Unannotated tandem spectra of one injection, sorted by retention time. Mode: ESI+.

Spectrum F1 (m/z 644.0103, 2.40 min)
644.011/999 602.029/140
641.000/113 419.037/78
505.221/76 363.061/67
533.032/67 192.941/64
424.150/60 287.950/57
274.936/55 361.098/55
483.149/55 619.015/55
457.935/53 208.926/51
254.919/48 268.959/48
451.234/46 461.034/46
283.053/44 343.004/44

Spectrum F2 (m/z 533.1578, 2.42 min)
437.232/999 533.157/236
438.244/199 207.049/120
453.210/100 439.248/95
251.085/91 233.076/85
220.094/75 397.048/75
308.875/71 141.988/63
379.077/63 112.085/61
232.943/61 495.334/59
217.037/57 359.880/57
291.185/55 394.989/53
189.039/49 283.049/49

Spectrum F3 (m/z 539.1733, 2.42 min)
539.173/999 419.233/113
328.121/39 163.024/32
267.917/32 371.037/31
372.003/30 305.155/28
199.080/27 219.060/27
341.161/27 315.158/25
494.053/25 433.037/24
455.988/24 225.994/23
494.146/23 433.078/22
264.041/21 285.052/21
375.185/21 504.358/21

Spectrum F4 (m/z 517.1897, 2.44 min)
437.239/999 438.242/389
436.133/173 232.997/125
227.089/118 269.121/118
438.764/118 487.005/114
151.004/104 469.204/97
432.281/94 478.979/94
159.115/90 213.095/90
259.032/90 259.087/90
343.135/90 417.987/90
429.024/90 177.010/80
234.989/80 276.998/80

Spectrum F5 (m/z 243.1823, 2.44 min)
243.182/999 102.091/351
81.068/182 156.995/93
184.170/86 197.014/86
124.110/66 241.186/53

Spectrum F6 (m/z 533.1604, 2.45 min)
437.234/999 438.232/322
533.153/211 251.089/140
451.209/134 437.144/127
203.088/121 438.167/111
401.113/97 177.017/92
394.230/87 365.141/84
321.990/82 465.020/82
494.031/76 343.097/74
208.057/69 327.230/69
437.059/69 530.241/69
248.917/66 140.068/63

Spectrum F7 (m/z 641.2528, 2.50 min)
371.226/999 133.085/187
89.059/171 372.230/168
271.030/113 177.112/88
156.010/69 373.233/30
221.136/23 283.173/15
265.160/13 327.209/11
157.014/10 158.009/10

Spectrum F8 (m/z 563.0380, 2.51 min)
293.012/999 294.013/118
271.029/116 295.009/89
272.030/60 363.006/57
345.002/50 481.263/47
311.024/34 313.024/30
346.993/27 463.225/27
505.475/26 482.255/24
308.981/23 426.012/22
120.053/20 267.097/19
347.024/19 156.008/18
172.901/18 224.022/18

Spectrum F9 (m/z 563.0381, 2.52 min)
293.013/999 481.260/226
294.017/209 295.011/96
271.031/92 156.010/61
482.264/59 311.019/50
365.160/32 344.997/30
363.007/30 207.069/28
546.471/27 290.007/24
425.013/23 275.047/22
345.361/22 459.439/21
140.014/20 293.126/20
310.980/20 232.807/19

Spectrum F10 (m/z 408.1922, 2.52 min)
408.192/999 349.182/586
350.185/77

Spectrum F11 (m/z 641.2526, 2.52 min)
371.227/999 133.084/272
271.029/123 372.231/117
89.058/110 156.008/108
177.116/74 363.007/38
359.076/35 363.065/31
602.030/31 124.028/29
373.156/28 108.041/27
325.151/26 175.098/25
177.977/25 185.949/24
401.778/24 415.965/23
438.992/23 229.119/22

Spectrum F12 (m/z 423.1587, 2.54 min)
421.169/999 423.157/911
363.156/244 305.154/69
364.163/69 321.115/66
278.096/53 383.259/52
374.948/51 379.142/51
326.990/49 322.118/48
166.998/44 319.945/44
248.080/40 315.374/40
381.184/40 257.097/38
293.066/38 348.278/37
253.005/36 99.988/34

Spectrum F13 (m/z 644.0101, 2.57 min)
644.012/999 641.002/218
641.507/198 581.108/147
642.332/143 641.269/136
619.101/123 167.997/119
602.044/119 141.091/116
641.239/116 103.040/112
566.836/112 597.259/112
601.496/112 393.217/106
320.867/99 400.956/99
209.029/95 244.973/95
280.069/95 297.081/95

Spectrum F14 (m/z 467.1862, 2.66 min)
465.195/999 467.190/560
407.195/212 365.157/75
408.207/69 307.266/63
327.159/62 465.286/56
207.055/50 411.039/49
457.930/49 267.122/47
330.174/47 224.069/46
116.072/44 323.113/44
364.162/44 338.049/43
348.024/43 163.028/42
445.680/42 343.093/39

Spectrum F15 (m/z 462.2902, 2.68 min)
443.211/999 131.070/921
316.111/796 103.043/671
437.073/671 207.122/640
397.213/640 89.058/609
460.300/577 221.136/562
344.427/531 407.189/531
147.063/515 163.099/515
263.970/500 221.083/468
235.111/468 418.021/468
420.948/468 459.288/421
82.025/406 373.147/406

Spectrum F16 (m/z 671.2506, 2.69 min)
671.255/999 551.302/113
569.302/108 445.131/83
193.076/76 623.037/76
656.344/76 589.796/73
463.542/71 291.087/64
379.165/64 555.044/64
391.000/62 566.174/60
465.466/57 492.170/57
535.232/57 612.935/57
669.020/57 669.203/57
185.940/55 233.070/55

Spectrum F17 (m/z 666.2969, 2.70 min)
569.312/999 570.322/199
622.019/195 534.077/100
623.023/95 664.665/93
569.232/88 660.984/83
249.948/78 422.865/78
646.215/71 188.091/66
373.106/66 235.070/64
294.065/64 303.100/64
586.266/64 626.852/64
181.057/62 472.064/62
540.700/62 617.098/59

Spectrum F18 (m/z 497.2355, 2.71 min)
497.236/999 495.240/94
495.131/11 238.865/9
359.309/8 459.434/8
328.090/8 345.136/7
467.527/7 400.208/7
279.071/7 297.045/7
482.946/6 372.819/6
463.202/6 255.064/6
335.041/6 320.129/6
222.838/6 239.019/6
383.668/6 234.067/5

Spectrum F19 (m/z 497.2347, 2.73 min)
495.241/999 497.236/743
437.236/98 438.240/23
494.597/11 396.416/10
440.107/10 494.457/10

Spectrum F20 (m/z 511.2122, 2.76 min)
509.220/999 511.214/549
451.214/147 393.209/60
181.037/43 210.112/43
409.184/42 213.127/40
472.949/37 151.074/36
283.118/35 323.814/35
335.132/34 453.212/33
233.874/30 363.082/29
377.237/28 384.856/28
188.990/27 253.091/27
360.914/27 155.073/26

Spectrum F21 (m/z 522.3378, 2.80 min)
503.306/999 520.332/931
133.085/439 89.059/400
504.310/225 177.111/209
221.137/65 505.311/60
522.337/46 265.164/38
134.089/33 87.044/32
175.094/28 459.278/27
309.189/27 415.252/26
283.175/25 271.128/22
353.216/21 90.063/21
371.224/19 327.199/19

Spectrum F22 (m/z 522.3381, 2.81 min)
503.306/999 520.333/863
89.059/421 133.085/415
504.309/231 177.111/216
221.137/54 522.338/50
505.310/47 265.164/34
87.044/33 459.279/28
134.088/23 309.190/22
178.114/22 271.128/22
415.252/20 283.174/20
131.069/20 90.062/18
371.226/16 353.218/15

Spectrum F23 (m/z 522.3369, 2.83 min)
503.306/999 520.332/887
133.085/449 89.059/369
177.111/243 504.311/232
221.136/62 522.336/60
505.312/46 265.163/37
309.192/34 131.069/30
134.088/30 371.224/29
327.195/25 459.282/25
415.252/22 175.095/21
87.044/21 283.174/17
90.063/17 223.151/16

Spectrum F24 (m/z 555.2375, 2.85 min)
553.248/999 495.247/131
496.240/58 512.743/47
526.929/47 485.137/46
510.226/44 308.122/42
439.372/39 552.286/37
139.087/35 540.243/33
552.188/33 403.111/32
151.107/31 477.296/31
529.136/31 400.873/30
417.990/30 442.164/30
251.078/28 491.261/28

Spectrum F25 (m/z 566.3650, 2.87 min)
564.359/999 547.332/659
133.085/366 89.059/293
548.335/163 177.111/160
566.366/73 221.137/52
549.339/33 134.088/27
265.164/23 131.070/19
87.043/19 327.200/18
459.279/17 90.063/17
353.218/16 309.190/16
503.307/15 397.245/12
441.269/11

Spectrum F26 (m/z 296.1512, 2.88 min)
296.151/999 294.149/427
273.129/188 87.044/120
251.078/103 286.159/100
255.068/90 120.054/87
256.076/71 278.098/71
143.037/64 193.074/62
250.116/60 142.035/58
145.013/58 183.050/58
162.067/56 185.071/56
168.071/55 220.090/53
191.039/51 163.015/49

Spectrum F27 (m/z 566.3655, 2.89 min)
564.359/999 547.332/633
133.085/258 89.059/243
548.336/161 177.111/127
566.365/61 221.137/46
549.337/36 134.089/22
309.190/21 265.163/20
87.043/19 503.306/18
90.062/14 131.070/13
353.214/11 459.278/11
397.242/10

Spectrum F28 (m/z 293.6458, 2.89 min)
271.127/999 251.079/748
207.052/564 277.095/512
233.066/481 189.041/353
196.085/328 205.090/209
240.112/205 249.115/200
163.028/179 183.080/150
161.064/128 145.015/121
278.100/115 227.103/99
208.054/95 174.073/93
89.058/92 252.084/92
225.067/90 152.059/76

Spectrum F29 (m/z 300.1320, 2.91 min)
300.131/999 138.030/157
249.116/157 221.069/144
279.118/141 123.116/133
204.077/118 205.089/118
234.084/112 289.119/112
271.121/92 246.042/86
102.054/84 203.072/84
295.996/84 196.087/81
284.071/81 219.081/78
256.112/78 131.002/76
160.042/71 202.109/71

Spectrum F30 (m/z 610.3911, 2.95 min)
608.386/999 591.360/465
89.059/294 133.085/276
592.363/131 177.112/123
610.390/70 87.044/31
221.138/30 593.361/30
134.088/24 265.161/20
175.095/17 131.069/13
309.188/12 547.338/12
90.063/11 353.216/11

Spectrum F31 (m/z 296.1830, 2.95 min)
133.085/999 89.059/953
177.112/351 102.067/298
155.100/284 80.054/272
124.081/232 111.071/103
221.139/81 90.063/64
164.104/62 178.113/59
283.170/49 146.091/42
107.071/42 168.106/41
239.151/38 283.902/36
176.919/35 102.036/34
134.060/34 134.093/31

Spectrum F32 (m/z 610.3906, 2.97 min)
608.385/999 591.357/440
89.059/230 133.085/228
592.361/115 177.111/95
610.391/50 593.362/31
221.136/29 87.044/20
134.088/19 265.166/17
131.068/16 309.192/15
175.094/15 353.215/15
90.063/15

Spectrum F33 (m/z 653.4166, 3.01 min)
653.413/999 635.386/849
133.085/701 89.059/582
636.388/313 177.111/285
221.138/120 637.392/98
131.070/94 134.088/81
265.164/55 87.044/38
175.096/36 90.062/32
309.190/31 547.328/26
283.175/25 591.356/24
353.216/23 107.069/21
530.322/21 117.090/17

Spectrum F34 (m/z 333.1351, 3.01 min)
333.137/999 274.057/359
261.053/221 89.058/151
318.208/124 331.174/103
239.089/88 260.056/88
302.087/88 290.135/84
303.103/84 133.084/69
287.168/67 272.176/65
276.056/65 151.984/61
155.096/59 199.122/55
330.977/55 256.050/53
303.033/53 95.087/51

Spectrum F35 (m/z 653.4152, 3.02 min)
653.415/999 635.384/878
133.085/556 89.059/458
636.389/331 177.111/259
637.391/69 221.138/63
265.163/41 87.044/40
131.069/37 134.090/29
309.193/26 397.240/25
178.114/25 353.213/24
175.096/22 90.063/21
635.278/18

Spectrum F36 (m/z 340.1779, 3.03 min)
340.177/999 89.060/35
338.174/31 338.669/24
144.074/21 337.665/17
133.083/14 166.088/13
232.127/9 337.173/8
141.048/7 195.075/7
256.037/7 188.047/6
321.129/6 109.105/6
252.073/6 303.057/6
241.113/6 267.210/6
252.964/5 329.693/5

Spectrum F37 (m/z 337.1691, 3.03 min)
337.169/999 89.059/154
166.089/123 188.103/83
315.156/83 177.111/56
133.083/50 210.113/49
207.052/48 251.079/48
144.077/45 277.094/43
329.187/40 233.072/38
218.101/34 240.107/33
335.132/32 321.123/31
145.019/23 249.118/21
189.046/21 293.140/18

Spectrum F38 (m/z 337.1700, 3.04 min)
337.168/999 89.059/191
133.085/175 166.092/137
144.076/119 188.104/89
315.156/86 177.110/85
329.189/77 233.067/62
207.054/56 161.064/49
174.073/47 251.082/45
189.043/37 232.129/33
182.081/32 321.114/32
163.029/31 221.140/31
164.069/27 277.099/27

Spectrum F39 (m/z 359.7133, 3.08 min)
89.059/999 133.084/718
166.091/437 177.110/430
351.202/410 188.101/393
210.118/388 144.077/354
337.169/253 254.142/170
277.097/163 207.055/150
351.701/148 175.091/142
251.081/141 221.139/132
232.129/132 262.122/132
189.040/97 233.068/96
134.095/84 178.113/76

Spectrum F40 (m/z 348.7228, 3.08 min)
89.059/999 133.085/975
177.111/575 155.099/257
144.077/197 221.136/162
166.089/157 199.123/151
188.102/147 80.054/144
124.082/98 340.208/94
102.066/86 146.094/84
134.088/73 243.153/60
340.714/60 175.093/58
210.116/56 318.198/56
131.069/51 265.164/49

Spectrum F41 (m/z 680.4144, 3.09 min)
133.084/999 89.059/806
177.111/700 680.415/439
221.137/198 175.097/117
265.166/106 131.068/100
309.192/91 529.320/85
635.392/83 353.215/78
134.088/72 283.174/70
327.196/65 397.234/62
485.287/60 441.266/54
87.045/53 222.142/46
459.282/44 661.408/40

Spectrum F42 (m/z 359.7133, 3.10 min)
89.060/999 133.085/701
351.202/483 144.077/419
166.089/389 188.105/378
210.116/278 337.169/235
177.112/207 232.128/204
233.070/169 207.054/168
218.096/145 251.081/136
277.098/116 107.073/114
283.182/94 163.026/93
254.139/93 175.094/90
227.104/78 352.200/66

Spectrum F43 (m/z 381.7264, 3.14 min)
89.059/999 166.090/693
133.085/623 373.212/532
210.117/306 188.103/279
177.112/259 144.075/242
232.130/224 359.183/190
221.136/157 373.719/153
254.143/151 240.111/90
207.052/87 199.127/82
351.198/70 175.096/67
277.101/66 102.067/64
276.157/64 189.043/60

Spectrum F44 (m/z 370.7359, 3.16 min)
89.059/999 133.086/683
177.111/371 221.138/265
199.124/239 155.098/218
166.089/214 102.067/150
362.222/141 362.727/101
87.045/96 168.106/91
144.075/90 188.103/89
107.069/79 243.153/72
124.079/72 265.167/53
80.055/53 210.110/43
310.189/41 146.095/40

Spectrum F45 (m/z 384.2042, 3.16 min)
384.204/999 89.059/78
188.100/73 133.084/68
381.701/57 144.078/55
382.198/45 166.089/37
373.219/27 134.089/18
210.116/18 177.107/16
373.723/13 382.688/12
90.062/12 87.046/11
381.197/10 145.077/9
167.092/9 182.077/8
217.102/8 133.062/8

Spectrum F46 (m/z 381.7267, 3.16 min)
89.059/999 373.213/652
133.085/650 188.102/420
166.090/354 144.077/308
177.110/254 254.145/148
221.141/129 210.112/128
232.133/121 362.223/95
373.716/95 283.175/81
359.194/64 124.082/55
189.104/55 251.086/51
139.049/49 305.153/49
240.110/47 241.132/46

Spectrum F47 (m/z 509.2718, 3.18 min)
509.272/999 393.190/111
375.183/60 469.777/37
394.191/36 177.110/34
217.007/29 87.046/29
219.128/29 421.179/29
461.265/28 199.126/27
247.043/26 140.069/24
421.248/24 306.102/24
263.022/23 363.172/22
254.204/21 389.725/21
273.077/20 133.084/20

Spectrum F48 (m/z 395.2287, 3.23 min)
89.060/999 133.086/852
210.113/458 177.112/326
166.088/313 221.136/229
232.130/193 144.073/154
384.240/147 155.100/143
134.089/122 87.043/118
362.033/111 265.172/109
271.119/109 102.067/102
142.089/95 188.100/91
175.036/79 124.072/75
154.991/75 165.109/75

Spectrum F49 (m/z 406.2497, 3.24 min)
133.086/999 89.059/762
177.111/467 155.097/303
102.066/126 146.092/124
87.043/104 199.124/103
221.139/102 164.104/75
80.053/74 124.081/73
134.089/52 168.110/41
178.115/36 90.063/33
175.097/29 243.150/28
107.071/26 111.068/25
188.104/24 131.067/23

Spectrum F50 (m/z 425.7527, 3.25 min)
89.060/999 133.085/930
417.240/758 177.112/668
188.102/620 406.248/364
417.744/347 166.091/339
232.130/267 221.140/243
254.144/236 210.116/219
199.126/183 403.209/149
155.099/144 415.264/140
406.751/133 261.130/117
209.112/111 90.059/110
276.151/103 124.080/99

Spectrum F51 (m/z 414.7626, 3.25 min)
133.085/999 89.059/905
177.111/620 221.137/188
155.099/179 406.252/171
243.151/152 144.076/151
413.205/109 80.055/106
199.124/104 166.088/83
188.102/76 168.105/53
146.094/51 265.162/51
175.089/50 210.115/48
102.067/46 164.104/44
134.089/43 124.082/42

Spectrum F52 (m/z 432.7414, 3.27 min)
424.232/999 133.084/981
89.062/917 173.076/726
261.128/726 177.114/636
232.132/509 103.040/500
239.111/481 234.076/427
305.156/381 422.755/381
214.921/363 175.098/354
147.063/345 431.219/345
166.084/336 115.084/318
164.101/309 249.114/309
311.316/309 425.226/309

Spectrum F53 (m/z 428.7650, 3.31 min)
133.084/999 89.060/954
177.112/690 155.102/383
221.136/355 102.068/251
80.055/171 164.104/150
146.091/132 243.150/99
131.066/87 199.126/85
124.079/83 239.158/73
134.084/64 90.064/59
335.981/58 309.187/46
316.150/46 111.072/42
371.227/42 117.092/40

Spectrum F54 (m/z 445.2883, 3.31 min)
133.085/999 89.059/952
177.108/676 439.255/638
443.233/565 221.135/490
243.152/487 166.090/474
188.105/474 232.127/459
428.766/459 144.078/399
436.772/393 428.254/383
443.736/380 439.753/236
437.273/226 251.082/217
131.069/179 349.186/166
239.153/157 342.185/151

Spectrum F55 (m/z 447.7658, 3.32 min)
439.249/999 89.059/819
188.103/563 133.086/534
166.089/499 439.752/486
177.110/475 232.128/351
428.270/296 254.139/291
221.140/254 210.118/215
155.100/140 277.094/138
384.237/131 440.260/131
428.770/127 80.053/125
189.042/121 199.128/116
211.115/116 144.080/110

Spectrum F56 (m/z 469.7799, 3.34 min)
89.059/999 133.084/614
461.265/462 177.111/300
166.090/287 188.102/287
450.271/237 232.128/206
254.142/205 458.787/191
144.076/169 210.117/131
276.153/110 102.066/108
462.266/90 175.100/81
87.045/68 448.185/68
459.300/68 461.756/64
298.167/61 461.784/60

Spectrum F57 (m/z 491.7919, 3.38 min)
133.085/999 89.060/827
483.278/679 210.116/446
188.103/342 177.111/297
483.782/281 480.798/278
166.090/268 221.142/253
144.077/235 232.126/208
254.145/199 491.791/197
134.087/148 199.127/134
481.305/129 472.289/125
276.159/118 283.170/91
243.147/90 461.269/85

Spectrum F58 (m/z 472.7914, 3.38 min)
133.085/999 89.059/825
177.111/600 155.098/262
221.137/189 102.067/168
199.124/148 87.043/142
80.054/137 124.083/99
243.142/74 146.092/67
222.141/65 178.116/62
107.071/41 239.154/34
399.269/32 175.090/29
309.186/29 444.280/27
268.164/26 340.208/26

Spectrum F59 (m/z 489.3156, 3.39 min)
89.059/999 133.085/995
177.110/723 483.284/609
232.128/496 210.117/487
487.268/468 144.076/443
483.780/432 166.089/326
480.803/293 221.140/227
243.153/192 276.157/174
487.762/170 188.103/163
199.091/157 481.296/154
87.046/135 461.265/126
283.175/121 265.156/117

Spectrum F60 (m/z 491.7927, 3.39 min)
483.280/999 133.085/998
89.060/782 177.112/666
483.781/517 166.090/329
232.127/311 472.290/296
254.139/285 221.138/283
210.115/244 188.103/235
144.074/221 461.263/179
480.800/176 199.126/171
481.304/171 472.793/143
134.088/140 276.157/113
342.195/96 233.069/92

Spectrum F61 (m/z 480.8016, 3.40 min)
89.061/999 133.086/881
177.111/578 221.138/372
479.252/306 166.091/228
155.096/205 243.154/154
210.114/114 144.075/111
175.097/111 283.178/108
107.072/99 254.150/99
124.080/98 80.057/78
90.062/76 102.068/70
106.119/70 232.129/68
199.124/62 265.158/60

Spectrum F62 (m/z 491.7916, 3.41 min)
89.059/999 133.084/903
483.280/446 177.112/412
483.786/248 491.797/219
144.079/209 210.110/209
221.136/194 166.090/184
265.164/145 124.082/135
193.046/133 472.796/129
199.126/127 254.143/121
287.178/121 188.099/106
243.149/106 467.156/106
480.803/106 298.166/102

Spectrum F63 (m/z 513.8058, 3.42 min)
133.086/999 505.292/942
89.060/744 513.805/689
505.795/476 188.102/337
210.117/329 232.128/315
254.143/288 177.112/282
506.297/276 166.089/275
502.820/245 221.138/211
494.302/188 265.160/180
276.155/170 503.318/126
144.077/111 495.299/93
117.089/87 102.069/81

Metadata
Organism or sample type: Homo sapiens
Mass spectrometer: maXis
Study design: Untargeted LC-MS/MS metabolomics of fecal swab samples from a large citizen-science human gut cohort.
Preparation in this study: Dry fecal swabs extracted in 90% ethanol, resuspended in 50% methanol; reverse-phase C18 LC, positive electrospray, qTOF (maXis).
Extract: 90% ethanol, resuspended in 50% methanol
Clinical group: unhealthy (not otherwise specified)
Material: feces
Data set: AmericanGut3K dataset
Tags: Fecal
Accession: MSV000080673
